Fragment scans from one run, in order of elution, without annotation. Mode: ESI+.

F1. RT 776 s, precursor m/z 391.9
# intense
278.7,166.7,148.9
# moderate
260.4,259.3
# faint
279.5,278.1,149.9

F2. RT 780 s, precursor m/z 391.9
# intense
278.6,166.7,148.9
# moderate
260.6,260.0
# faint
279.8,150.3,112.6

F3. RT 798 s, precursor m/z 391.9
# intense
278.7,166.7,148.9
# moderate
279.6,260.4,259.4
# faint
277.8,167.6,112.5

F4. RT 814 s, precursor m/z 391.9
# intense
278.6,260.4,166.7,148.9
# faint
163.0,149.9,112.5

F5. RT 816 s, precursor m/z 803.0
# intense
803.4,413.0
# moderate
802.7,785.1,444.0

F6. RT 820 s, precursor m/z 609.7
# intense
354.7
# moderate
488.7,418.6,386.2,385.5,372.5,298.6,284.7,268.8,252.5
# faint
357.9,238.9

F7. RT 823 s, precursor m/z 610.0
# intense
354.8,284.6
# moderate
610.0,576.5,386.4,370.5,298.7,238.6
# faint
592.5,372.6,322.8,306.6,295.6,240.8

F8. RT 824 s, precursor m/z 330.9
# intense
294.9
# moderate
312.6,276.8,254.5
# faint
330.9,266.2,184.8,182.7,164.9

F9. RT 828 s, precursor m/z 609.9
# intense
354.8
# moderate
414.6,386.4,372.5,298.6,284.6,266.5,238.6
# faint
576.6,446.4,385.1,370.8

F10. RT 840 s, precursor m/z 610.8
# intense
354.8
# moderate
592.6,386.4,370.7,355.8,298.5,284.6
# faint
387.2,373.3

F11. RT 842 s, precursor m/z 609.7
# intense
354.7
# moderate
428.9,385.1,370.4,298.4,284.7,280.7,238.4
# faint
437.1,266.9

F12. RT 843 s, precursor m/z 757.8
# intense
502.7,358.5,298.5
# moderate
742.9,446.3,428.7,414.7,354.7,344.4,324.9,312.5,301.4,297.8,284.6,282.1,280.9,266.7,265.0
# faint
739.6,722.3,372.6,343.8,294.6,282.8

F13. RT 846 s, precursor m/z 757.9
# intense
502.7,428.7,298.5
# moderate
414.7,358.5,356.6,354.6,344.4,342.4,312.3,282.5,280.9,266.8
# faint
712.2,711.5,684.2,325.0,268.8

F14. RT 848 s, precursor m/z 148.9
# intense
148.9,134.2,116.6
# moderate
147.3,133.0,120.8,104.9
# faint
130.8,58.5

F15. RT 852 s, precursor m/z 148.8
# intense
148.7,134.5,116.5
# moderate
147.1,136.6,133.7,120.7,115.3,105.0,101.6,84.8
# faint
129.7

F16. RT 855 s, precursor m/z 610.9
# intense
355.8,354.8
# moderate
387.6,386.4,370.7,317.0,298.6,285.7,284.5,268.8,238.6,209.7
# faint
611.1,577.9,415.5,414.8,411.3,387.0,296.8

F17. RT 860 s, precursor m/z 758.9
# intense
502.7,428.7,298.5
# moderate
503.7,429.7,415.0,372.4,358.5,354.8,312.5,299.5,282.1,280.8,267.0
# faint
600.1,534.4,359.4,357.8,356.8,345.7,340.8,313.6,296.6,284.7

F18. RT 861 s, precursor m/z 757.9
# intense
502.7,428.7,414.8,358.4,298.5,297.7,280.8
# moderate
740.8,372.6,356.4,354.7,344.3,312.7,296.5,282.5,268.9,266.8,238.7
# faint
739.5,370.6,341.7,294.5,284.8,248.7

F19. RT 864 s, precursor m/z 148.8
# intense
148.8,116.6
# moderate
134.4,132.0,130.6,108.7,92.7,84.6,72.6
# faint
107.0

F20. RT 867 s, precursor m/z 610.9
# intense
355.8,354.8
# moderate
387.7,386.7,386.0,370.4,298.6,285.7,284.6,238.7
# faint
576.8,372.4,280.8

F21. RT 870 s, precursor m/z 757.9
# intense
502.7,428.7,358.4,298.4
# moderate
414.8,354.7,344.6,312.5,296.7,282.4,280.9,268.7,266.9
# faint
446.4,325.1,264.8

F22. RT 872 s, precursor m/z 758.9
# intense
502.7,428.8,358.4,298.4
# moderate
503.7,429.8,414.8,372.6,359.5,312.5,299.6,297.0,282.0,280.9,266.8
# faint
415.8,354.7,342.3,284.5

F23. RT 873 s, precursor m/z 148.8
# intense
148.9,134.5,116.5
# moderate
120.9,115.8,106.7,101.7,72.6
# faint
133.0

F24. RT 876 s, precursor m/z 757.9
# intense
502.6,428.8,358.6,298.5,280.8
# moderate
414.8,372.5,358.0,344.3,342.8,342.1,341.0,312.3,297.9,296.7,294.6,284.6,282.4,266.8
# faint
386.1,356.3,354.7,330.8

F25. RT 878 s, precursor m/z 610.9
# intense
355.8,354.8
# moderate
592.5,387.4,386.3,372.6,370.6,298.7,297.9,285.7,284.7,268.2
# faint
576.6,266.9

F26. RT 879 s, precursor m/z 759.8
# intense
503.7,502.7,429.9,299.5,298.4
# moderate
504.6,430.8,428.7,415.6,414.8,373.6,360.4,359.4,358.4,312.7,300.5,284.7,282.0,280.9,267.9,266.7,248.9
# faint
741.6,699.2,447.2,440.9,416.4,355.7,354.9,346.6,325.0,297.0,283.0

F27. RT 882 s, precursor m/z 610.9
# intense
355.8,354.8
# moderate
576.8,386.7,385.9,370.7,299.5,298.6,284.6
# faint
418.4,387.7,372.8,371.9,345.6,267.9,238.8,220.8

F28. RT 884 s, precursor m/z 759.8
# intense
503.7,502.8,298.5
# moderate
504.7,430.7,429.8,428.8,415.8,372.2,360.7,359.6,358.9,357.9,356.9,313.6,312.6,300.5,299.6,283.0,281.9,280.9
# faint
445.9,416.7,414.8,387.5,373.4,355.8,354.9,344.5,327.1,325.1,284.6,268.9,266.8,264.7,238.5

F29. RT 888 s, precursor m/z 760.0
# intense
503.7,502.7,428.8,299.6,298.5
# moderate
504.7,430.7,429.8,416.8,414.7,386.4,373.5,360.5,359.3,358.3,355.9,354.7,312.5,300.4,297.3,295.6,282.0,280.9,266.7
# faint
760.0,696.5,462.4,460.5,445.2,415.7,356.5,314.6,313.5,282.8,267.9

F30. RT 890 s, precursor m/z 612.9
# intense
372.8,357.7,356.8
# moderate
613.3,579.6,578.5,490.6,389.5,388.8,387.4,375.6,374.7,373.7,371.7,369.9,355.8,354.9,301.6,300.6,286.6,285.6
# faint
312.5,284.7,282.6,269.5

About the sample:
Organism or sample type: Pseudomonas aeruginosa
MS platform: LCQ Advantage
Study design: Pseudomonas aeruginosa PA14 was grown with or without the bile acid taurolithocholic acid (TLCA) to see how it alters specialized metabolism. Extracts were separated into fractions A-G and analysed by tandem MS, with media-only and media plus TLCA controls.
Strain: PA14
Treatment: untreated
Title: Biofilm inhibitor taurolithocholic acid alters colony morphology, specialized metabolism, and virulence of Pseudomonas aeruginosa
Tags: Bile acids, biofilms, taurolithocholic acid
Repository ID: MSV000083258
